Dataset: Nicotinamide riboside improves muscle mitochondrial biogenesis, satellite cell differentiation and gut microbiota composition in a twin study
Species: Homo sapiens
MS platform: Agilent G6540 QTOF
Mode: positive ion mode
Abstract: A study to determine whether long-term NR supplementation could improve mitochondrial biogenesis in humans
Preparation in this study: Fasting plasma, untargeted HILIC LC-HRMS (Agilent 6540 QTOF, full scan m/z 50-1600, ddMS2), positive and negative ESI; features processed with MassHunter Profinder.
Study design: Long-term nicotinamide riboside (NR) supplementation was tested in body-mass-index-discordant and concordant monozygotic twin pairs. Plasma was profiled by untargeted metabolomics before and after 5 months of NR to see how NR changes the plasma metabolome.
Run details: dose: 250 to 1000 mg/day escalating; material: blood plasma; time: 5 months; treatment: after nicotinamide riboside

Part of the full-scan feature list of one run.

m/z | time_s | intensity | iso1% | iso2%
629.497 | 672 | 5.7e2 | - | -
133.076 | 672 | 4.5e2 | - | -
432.282 | 672 | 4.2e2 | - | -
230.175 | 672 | 5.2e2 | - | -
572.464 | 672 | 4.7e2 | - | -
181.169 | 672 | 3.9e2 | - | -
195.149 | 673 | 7.3e2 | - | -
688.523 | 673 | 6.3e2 | - | -
216.196 | 673 | 6.3e2 | - | -
372.272 | 673 | 5.4e2 | - | -
313.329 | 673 | 5.3e2 | - | -
172.098 | 673 | 4.5e2 | - | -
218.078 | 673 | 7.1e2 | - | -
365.344 | 673 | 7.0e2 | - | -
747.567 | 673 | 4.8e2 | - | -
392.339 | 673 | 4.8e2 | - | -
172.169 | 673 | 4.6e2 | - | -
255.207 | 673 | 3.9e2 | - | -
239.149 | 674 | 1.1e3 | - | -
333.300 | 674 | 1.1e3 | - | -
240.197 | 674 | 5.6e2 | - | -
760.580 | 674 | 5.5e2 | - | -
131.081 | 674 | 5.0e2 | - | -
454.374 | 674 | 4.0e2 | - | -
283.176 | 675 | 6.3e2 | - | -
129.102 | 675 | 3.9e2 | - | -
440.380 | 675 | 6.4e2 | - | -
199.129 | 676 | 8.8e2 | - | -
675.676 | 676 | 8.1e2 | - | -
306.278 | 676 | 5.1e2 | - | -
289.295 | 676 | 4.2e2 | - | -
758.571 | 676 | 6.3e2 | - | -
224.132 | 676 | 4.4e2 | - | -
267.173 | 676 | 4.3e2 | - | -
250.182 | 676 | 4.3e2 | - | -
256.173 | 677 | 6.4e2 | - | -
197.155 | 677 | 4.7e2 | - | -
156.138 | 677 | 4.7e2 | - | -
356.077 | 677 | 4.2e2 | - | -
213.141 | 678 | 7.5e2 | - | -
429.338 | 678 | 5.4e2 | - | -
251.154 | 678 | 5.1e2 | - | -
708.510 | 678 | 4.3e2 | - | -
262.253 | 678 | 7.4e2 | - | -
759.572 | 678 | 5.1e2 | - | -
226.179 | 679 | 1.8e3 | - | -
169.087 | 679 | 6.0e2 | - | -
107.070 | 679 | 3.9e2 | - | -
227.174 | 679 | 1.7e3 | - | -
381.341 | 679 | 1.0e3 | - | -
256.227 | 679 | 5.5e2 | - | -
297.245 | 679 | 5.1e2 | - | -
498.408 | 679 | 3.9e2 | - | -
311.183 | 680 | 4.3e2 | - | -
211.106 | 680 | 3.8e2 | - | -
319.284 | 681 | 6.7e2 | - | -
226.124 | 681 | 5.0e2 | - | -
392.289 | 681 | 5.0e2 | - | -
223.988 | 681 | 4.9e2 | - | -
410.349 | 681 | 4.8e2 | - | -
408.334 | 681 | 4.5e2 | - | -
784.583 | 681 | 4.1e2 | - | -
215.179 | 681 | 4.1e2 | - | -
385.349 | 681 | 9.5e2 | - | -
243.207 | 681 | 8.1e2 | - | -
367.377 | 681 | 6.8e2 | - | -
337.329 | 681 | 6.5e2 | - | -
125.071 | 681 | 5.5e2 | - | -
676.681 | 681 | 5.2e2 | - | -
121.088 | 681 | 5.0e2 | - | -
388.255 | 681 | 4.2e2 | - | -
393.320 | 681 | 4.2e2 | - | -
183.101 | 682 | 5.6e2 | - | -
208.169 | 682 | 5.3e2 | - | -
288.254 | 682 | 4.6e2 | - | -
289.291 | 683 | 5.3e2 | - | -
572.456 | 683 | 4.1e2 | - | -
782.569 | 683 | 4.0e2 | - | -
147.983 | 683 | 7.2e2 | - | -
251.159 | 683 | 4.5e2 | - | -
372.346 | 684 | 7.8e2 | - | -
279.160 | 684 | 6.6e2 | - | -
243.135 | 684 | 6.5e2 | - | -
432.279 | 684 | 5.7e2 | - | -
172.098 | 684 | 4.0e2 | - | -
352.319 | 684 | 5.3e2 | - | -
200.164 | 684 | 4.9e2 | - | -
152.098 | 684 | 4.3e2 | - | -
366.311 | 684 | 4.1e2 | - | -
732.546 | 684 | 4.0e2 | - | -
547.399 | 685 | 6.0e2 | - | -
225.123 | 685 | 5.8e2 | - | -
235.132 | 685 | 4.3e2 | - | -
760.580 | 685 | 4.2e2 | - | -
629.502 | 685 | 4.1e2 | - | -
240.198 | 686 | 4.3e2 | - | -
130.086 | 686 | 4.3e2 | - | -
114.091 | 686 | 1.0e3 | - | -
213.144 | 686 | 6.9e2 | - | -
306.278 | 686 | 6.5e2 | - | -
